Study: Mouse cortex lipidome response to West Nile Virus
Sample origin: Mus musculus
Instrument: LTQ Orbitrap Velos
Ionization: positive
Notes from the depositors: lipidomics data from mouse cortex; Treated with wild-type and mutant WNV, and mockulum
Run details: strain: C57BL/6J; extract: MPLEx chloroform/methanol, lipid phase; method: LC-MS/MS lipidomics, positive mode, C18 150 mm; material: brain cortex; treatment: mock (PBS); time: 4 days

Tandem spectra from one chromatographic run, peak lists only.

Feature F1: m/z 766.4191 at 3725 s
-----
184.1528:13%
187.1916:7%
264.2849:20%
339.4037:10%
513.2723:7%
586.6183:48%
604.6899:16%
606.6711:8%
624.6211:10%
625.5934:100%
668.6500:59%
723.6128:38%
748.6749:9%
749.6415:17%
-----

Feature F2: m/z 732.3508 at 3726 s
-----
90.8691:3%
124.8855:3%
159.9981:3%
184.0728:53%
382.7828:3%
431.9608:3%
500.4163:3%
732.3517:100%
-----

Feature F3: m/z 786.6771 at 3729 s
-----
184.0738:65%
410.3137:3%
512.4057:3%
624.6985:100%
645.6649:11%
667.6151:7%
688.3428:3%
698.8635:6%
723.4336:4%
727.6669:19%
743.6005:20%
745.6416:3%
768.7351:6%
769.8344:9%
-----

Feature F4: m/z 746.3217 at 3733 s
-----
184.0006:80%
392.4206:8%
406.3055:8%
604.4603:17%
605.5370:100%
606.2133:8%
647.5339:19%
648.4890:14%
686.6482:9%
703.4658:30%
711.9192:8%
727.7062:31%
728.7465:22%
729.6892:14%
-----

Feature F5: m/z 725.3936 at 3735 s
-----
237.2799:1%
333.3431:25%
339.9837:27%
351.3300:100%
706.8774:4%
708.2830:55%
-----

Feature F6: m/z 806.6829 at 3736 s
-----
264.2371:37%
278.2725:4%
380.4510:2%
614.6703:4%
626.6619:100%
627.3062:4%
628.6583:12%
644.6771:37%
-----

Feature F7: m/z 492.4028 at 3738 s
-----
184.0389:12%
226.2458:48%
277.3319:4%
437.0643:34%
438.4835:43%
447.0218:11%
449.4601:100%
456.3631:14%
-----

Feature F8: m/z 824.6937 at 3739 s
-----
183.8132:2%
643.7590:5%
644.7163:16%
661.6967:2%
662.7126:9%
683.6506:7%
701.6064:2%
726.6465:2%
765.6064:88%
766.2700:2%
779.9004:3%
781.6637:3%
806.7007:36%
824.6957:100%
-----

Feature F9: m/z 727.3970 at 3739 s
-----
251.3094:8%
333.3694:24%
340.0638:19%
341.1317:8%
342.0735:20%
351.3336:78%
352.4276:45%
353.4314:70%
454.4359:8%
625.6281:7%
629.6228:9%
674.7825:6%
708.5518:12%
710.2706:100%
-----

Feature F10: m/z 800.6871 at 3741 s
-----
184.0069:16%
619.3668:2%
620.7085:4%
638.7476:4%
659.6758:29%
737.7483:2%
741.0399:5%
741.7557:5%
757.6075:8%
780.8839:2%
782.7844:100%
783.6294:3%
-----

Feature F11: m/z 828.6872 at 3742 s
-----
426.4328:22%
472.5578:36%
576.2914:42%
578.3015:31%
592.7850:26%
654.7307:23%
666.7385:69%
673.8640:25%
688.4536:21%
740.9271:27%
769.5349:56%
782.6349:23%
809.8920:67%
810.9027:100%
-----

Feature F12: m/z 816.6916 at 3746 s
-----
184.0521:54%
348.4203:15%
352.4158:20%
548.2043:28%
621.4257:18%
654.7475:52%
718.5973:100%
758.9899:43%
761.8333:28%
773.4607:34%
780.7982:33%
798.7123:41%
799.7910:24%
800.8669:34%
-----

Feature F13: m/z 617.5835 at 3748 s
-----
264.2106:8%
265.2344:6%
279.2193:13%
287.3444:5%
289.2492:17%
291.3463:4%
293.3621:9%
305.2013:20%
307.2906:100%
309.3765:18%
311.3278:6%
333.3409:19%
581.4196:6%
599.6351:90%
-----

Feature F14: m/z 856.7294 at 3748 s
-----
184.0637:100%
573.3381:9%
574.5204:12%
673.6328:12%
769.6311:18%
770.5566:12%
780.7679:16%
796.4777:11%
797.6063:52%
798.6268:9%
813.6022:54%
822.7666:12%
838.9025:17%
839.8099:11%
-----

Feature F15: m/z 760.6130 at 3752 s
-----
95.0854:3%
184.0730:100%
367.3202:18%
368.3236:31%
369.3282:22%
370.3391:16%
371.3421:10%
391.2783:3%
392.2898:4%
393.2952:5%
394.2983:3%
396.3548:3%
397.3583:3%
619.6021:3%
-----

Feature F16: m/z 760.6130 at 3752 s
-----
184.0131:48%
365.2351:8%
367.3249:14%
368.2876:25%
369.3186:21%
370.3771:11%
371.3143:9%
390.2900:31%
391.2876:40%
392.2818:92%
393.2787:100%
394.2561:56%
619.6191:98%
742.6307:56%
-----

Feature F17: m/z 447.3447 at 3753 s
-----
99.1069:8%
123.1168:6%
141.0984:80%
149.0349:6%
289.1949:100%
293.1940:18%
294.3236:7%
301.2568:6%
307.3204:42%
320.2228:5%
349.3171:12%
402.2711:11%
429.5269:25%
430.9223:27%
-----

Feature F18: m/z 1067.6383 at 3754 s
-----
276.8340:2%
417.2879:7%
491.7393:2%
561.1531:3%
615.0759:3%
618.6037:3%
711.2961:3%
731.2660:16%
787.3284:67%
843.3905:100%
899.4526:34%
933.9559:2%
955.5089:10%
1038.8379:3%
-----

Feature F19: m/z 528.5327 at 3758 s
-----
332.2958:12%
334.2955:59%
373.4178:22%
402.4133:60%
444.5255:29%
476.1963:39%
485.1564:100%
-----

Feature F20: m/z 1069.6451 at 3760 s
-----
354.9825:6%
356.8474:8%
604.5954:7%
788.3370:12%
789.3348:13%
843.3730:14%
844.3915:47%
845.3945:80%
900.4572:34%
901.4587:100%
956.5248:27%
957.5194:99%
1013.2910:6%
1013.5893:17%
-----

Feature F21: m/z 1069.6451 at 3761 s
-----
956.6340:4%
957.5726:14%
1012.6301:12%
1013.6302:100%
1014.4891:3%
-----

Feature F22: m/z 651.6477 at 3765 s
-----
169.1698:15%
197.1205:11%
198.1114:12%
214.0749:12%
237.1843:16%
267.1245:11%
283.1855:9%
341.3024:89%
342.1812:77%
368.3365:18%
572.8096:10%
594.6414:46%
634.6638:100%
635.6894:14%
-----

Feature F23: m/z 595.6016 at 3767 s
-----
309.3260:15%
310.3089:67%
311.3129:100%
312.3164:25%
327.3364:16%
328.3397:24%
329.3428:6%
-----

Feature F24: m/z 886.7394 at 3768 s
-----
469.5265:3%
528.3860:4%
648.6318:13%
666.8159:5%
706.6749:5%
724.7253:3%
763.5135:5%
774.4847:3%
810.7544:100%
812.0708:5%
828.6630:15%
850.7455:46%
851.7959:23%
868.7584:12%
-----

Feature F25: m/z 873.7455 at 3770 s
-----
98.9834:1%
124.9997:3%
184.0727:100%
185.0765:29%
186.0771:17%
187.0807:1%
-----

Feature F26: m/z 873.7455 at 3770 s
-----
184.0212:100%
185.1134:36%
455.1541:20%
467.3625:65%
507.4491:59%
589.5636:43%
608.7133:38%
730.5042:35%
771.7312:36%
785.7372:37%
815.6992:54%
826.4054:37%
843.7234:27%
856.3657:33%
-----

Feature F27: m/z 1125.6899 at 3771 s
-----
461.1452:21%
469.0727:24%
471.2164:100%
473.8259:31%
475.4343:75%
499.4445:45%
524.1819:34%
539.1963:54%
571.6818:90%
655.5858:48%
1038.2057:24%
1055.1141:26%
1064.1208:36%
1077.5459:51%
-----

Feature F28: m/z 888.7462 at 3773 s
-----
345.1979:7%
406.9042:6%
629.4232:12%
635.2487:5%
648.7455:5%
649.9317:7%
703.6429:7%
812.7972:100%
813.4888:6%
816.4017:5%
831.1464:7%
850.8455:10%
851.7904:16%
871.0267:13%
-----

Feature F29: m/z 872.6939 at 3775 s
-----
184.0073:100%
185.0032:28%
186.0939:13%
429.3333:18%
466.3730:26%
506.3515:27%
534.2386:3%
607.5583:4%
608.9562:3%
692.7051:5%
770.5994:4%
853.8136:4%
854.8446:15%
855.7722:4%
-----

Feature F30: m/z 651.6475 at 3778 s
-----
167.0483:4%
187.1375:7%
197.1250:9%
223.1458:5%
267.2782:5%
293.1458:6%
341.3331:32%
383.3001:4%
385.9095:5%
395.4507:5%
443.4295:4%
621.6682:26%
631.6833:7%
633.7156:100%
-----

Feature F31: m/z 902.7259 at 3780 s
-----
545.3727:56%
564.5726:34%
606.6885:31%
682.3046:46%
761.4071:100%
785.4062:41%
815.5750:68%
843.6583:58%
846.3284:35%
847.5619:34%
849.9286:47%
868.0618:42%
883.9474:83%
885.0292:40%
-----

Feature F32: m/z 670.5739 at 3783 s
-----
268.2942:6%
296.2393:4%
312.3857:4%
385.2831:6%
495.5407:3%
568.5493:3%
572.4664:3%
607.5800:30%
614.6158:3%
625.6122:33%
634.7726:6%
635.6526:3%
652.6801:100%
653.6230:13%
-----

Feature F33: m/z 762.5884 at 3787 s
-----
184.0062:57%
354.1960:35%
357.0950:100%
367.2009:41%
393.2363:32%
479.2054:46%
538.3668:32%
567.2904:32%
621.7409:41%
638.7507:43%
641.5431:49%
707.5483:36%
727.8713:33%
743.5487:31%
-----

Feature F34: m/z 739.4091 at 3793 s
-----
167.1272:7%
177.1988:7%
217.0451:8%
340.0719:29%
347.4130:32%
352.3970:7%
365.3526:100%
571.5467:7%
619.6572:7%
640.5648:11%
641.6655:18%
682.7838:8%
721.7137:73%
722.4849:70%
-----

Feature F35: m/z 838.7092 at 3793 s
-----
146.9816:29%
184.0728:76%
207.9972:24%
278.2855:6%
279.2848:6%
290.2834:52%
291.2868:65%
292.2908:18%
653.5482:9%
654.6144:12%
655.6187:100%
658.6384:7%
773.5389:12%
779.6116:33%
-----

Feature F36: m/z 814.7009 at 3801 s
-----
184.0645:2%
629.5807:8%
633.7351:1%
634.7274:10%
652.6875:3%
673.5924:11%
716.5442:5%
727.5684:2%
771.5131:10%
796.7013:100%
797.8226:4%
-----

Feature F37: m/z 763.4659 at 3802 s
-----
183.9819:100%
184.9755:24%
407.4876:23%
451.4989:23%
507.4776:30%
525.4595:51%
583.3912:17%
666.7948:31%
703.7401:26%
710.9213:23%
721.7502:32%
727.6064:20%
728.9009:19%
746.8063:38%
-----

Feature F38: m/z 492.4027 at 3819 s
-----
205.1859:26%
208.1120:77%
404.1387:100%
451.1737:66%
474.4845:79%
483.1241:39%
-----

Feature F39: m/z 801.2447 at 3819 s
-----
184.1366:32%
264.2564:23%
283.1919:21%
296.0488:40%
390.2516:43%
393.4016:25%
559.5184:24%
618.1869:17%
618.8157:31%
740.7438:33%
741.6639:49%
757.3923:33%
782.7050:45%
783.8414:100%
-----

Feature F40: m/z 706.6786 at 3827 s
-----
135.9901:4%
184.0726:100%
215.1958:4%
264.2678:14%
436.5193:4%
453.2191:8%
454.2222:7%
545.7426:4%
567.6303:4%
580.3652:15%
-----

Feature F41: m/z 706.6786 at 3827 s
-----
272.2906:2%
453.4725:13%
454.2217:7%
455.2158:5%
509.5995:3%
535.5643:4%
550.7067:5%
578.8024:4%
579.5596:14%
580.4366:100%
581.4486:15%
588.7361:8%
679.9247:2%
689.7975:5%
-----

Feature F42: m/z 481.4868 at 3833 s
-----
111.1396:2%
139.1444:2%
224.1702:1%
252.2906:2%
388.4511:6%
389.4232:5%
390.4212:2%
391.4653:3%
405.4591:3%
406.4300:13%
407.4600:14%
425.4828:13%
426.4807:100%
427.4572:96%
-----

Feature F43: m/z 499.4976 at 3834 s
-----
121.0851:43%
190.9387:32%
330.3419:100%
399.3111:28%
482.5719:78%
485.1741:37%
497.3986:17%
-----

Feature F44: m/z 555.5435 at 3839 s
-----
191.0300:30%
270.3071:39%
340.2829:31%
395.4086:55%
441.5087:30%
466.5142:51%
477.3824:31%
481.4910:28%
509.4157:44%
519.4801:36%
521.3940:33%
525.3506:27%
527.4391:29%
537.3382:100%
-----

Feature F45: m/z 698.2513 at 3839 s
-----
149.0445:62%
167.0550:16%
207.0316:4%
209.0110:5%
221.0837:100%
225.0423:76%
227.0217:4%
239.0942:49%
281.0504:31%
295.1022:41%
299.0609:41%
313.1131:6%
355.0691:10%
369.1205:16%
-----

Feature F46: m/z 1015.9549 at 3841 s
-----
402.3001:16%
409.1010:18%
428.4011:29%
629.6602:59%
630.5994:92%
631.6953:37%
635.7057:22%
705.5206:24%
707.6636:51%
708.6110:69%
880.7583:15%
956.1139:33%
996.8726:24%
997.9380:100%
-----

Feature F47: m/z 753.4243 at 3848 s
-----
265.2389:1%
339.9319:20%
361.3604:32%
379.3623:100%
392.3332:1%
396.4438:1%
734.4968:1%
735.6251:7%
736.4022:33%
-----

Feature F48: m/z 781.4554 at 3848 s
-----
208.0866:9%
449.1696:8%
488.2103:9%
576.8181:26%
601.5816:12%
627.5834:13%
645.2704:10%
658.7555:8%
721.6295:17%
722.4198:9%
738.6060:49%
762.8676:19%
764.0988:19%
764.7200:100%
-----

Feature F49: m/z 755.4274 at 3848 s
-----
339.9645:13%
341.0403:12%
341.9247:15%
361.4261:32%
362.3745:17%
363.3324:25%
379.3781:100%
380.3439:46%
381.3945:74%
614.7205:5%
695.5621:9%
696.4709:5%
737.7159:29%
738.4060:55%
-----

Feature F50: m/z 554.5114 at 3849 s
-----
314.1479:1%
456.1828:1%
507.0668:1%
536.5071:1%
554.5068:100%
-----

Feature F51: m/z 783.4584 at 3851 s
-----
131.1083:3%
140.9354:3%
146.9810:13%
184.0728:100%
185.0760:11%
197.8985:3%
265.2779:3%
327.2406:4%
447.7375:3%
544.8909:3%
600.4996:7%
724.4988:6%
-----

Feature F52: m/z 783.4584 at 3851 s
-----
184.0364:22%
185.1621:8%
504.0790:7%
578.5873:8%
600.5140:32%
602.9279:10%
603.7186:31%
620.5974:11%
621.6781:19%
642.7957:20%
685.8096:17%
724.6174:100%
740.6105:14%
766.8774:18%
-----

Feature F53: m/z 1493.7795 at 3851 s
-----
91.0542:4%
95.0854:6%
105.0697:3%
119.0852:5%
121.1007:4%
133.1008:4%
176.9922:4%
203.1786:4%
256.9581:12%
274.9686:100%
311.2571:16%
337.2729:13%
597.4864:17%
623.5012:17%
-----

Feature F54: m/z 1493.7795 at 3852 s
-----
311.2615:2%
337.3214:2%
597.5176:24%
623.5426:27%
847.5356:2%
853.5793:5%
871.5073:97%
873.5410:2%
879.5847:4%
895.6222:3%
896.6906:5%
897.4969:100%
898.3245:4%
921.5117:2%
-----

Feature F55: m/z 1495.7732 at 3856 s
-----
91.0549:4%
95.0855:6%
121.1008:4%
176.9918:5%
256.9591:9%
274.9685:100%
311.2569:13%
312.2597:6%
337.2723:6%
597.4872:9%
598.4890:11%
623.4996:8%
624.5063:10%
1297.4026:11%
-----

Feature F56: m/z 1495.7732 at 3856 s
-----
597.5202:18%
598.5767:19%
599.5568:5%
623.5726:20%
624.5601:20%
854.5570:5%
871.5190:75%
872.5205:92%
873.5396:17%
879.5427:4%
880.5566:6%
897.4949:75%
898.5487:100%
899.5231:20%
-----

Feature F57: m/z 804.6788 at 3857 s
-----
184.1045:100%
427.4544:60%
520.3993:35%
538.2352:63%
594.2756:40%
651.6494:96%
707.0309:42%
707.7656:35%
745.6187:88%
746.7891:30%
761.8433:32%
762.6365:30%
776.4791:78%
786.6477:39%
-----

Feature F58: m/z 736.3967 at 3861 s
-----
183.9929:100%
272.1929:27%
325.1863:27%
342.2680:32%
351.2688:28%
359.1456:21%
399.4324:31%
449.3555:30%
452.4659:22%
465.3746:43%
496.5238:39%
582.8336:21%
677.6680:34%
717.9667:27%
-----

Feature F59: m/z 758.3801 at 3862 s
-----
125.0798:18%
184.0723:80%
186.1516:20%
387.3646:18%
446.7434:19%
475.4572:19%
547.2651:17%
617.7884:17%
649.8462:20%
758.3804:100%
-----

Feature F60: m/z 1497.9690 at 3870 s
-----
598.5723:26%
599.5342:41%
600.6233:20%
624.5168:23%
871.5463:25%
872.5399:39%
873.5985:98%
874.5253:89%
875.5436:39%
897.4651:68%
898.5731:100%
899.5458:97%
900.5319:63%
901.6317:20%
-----
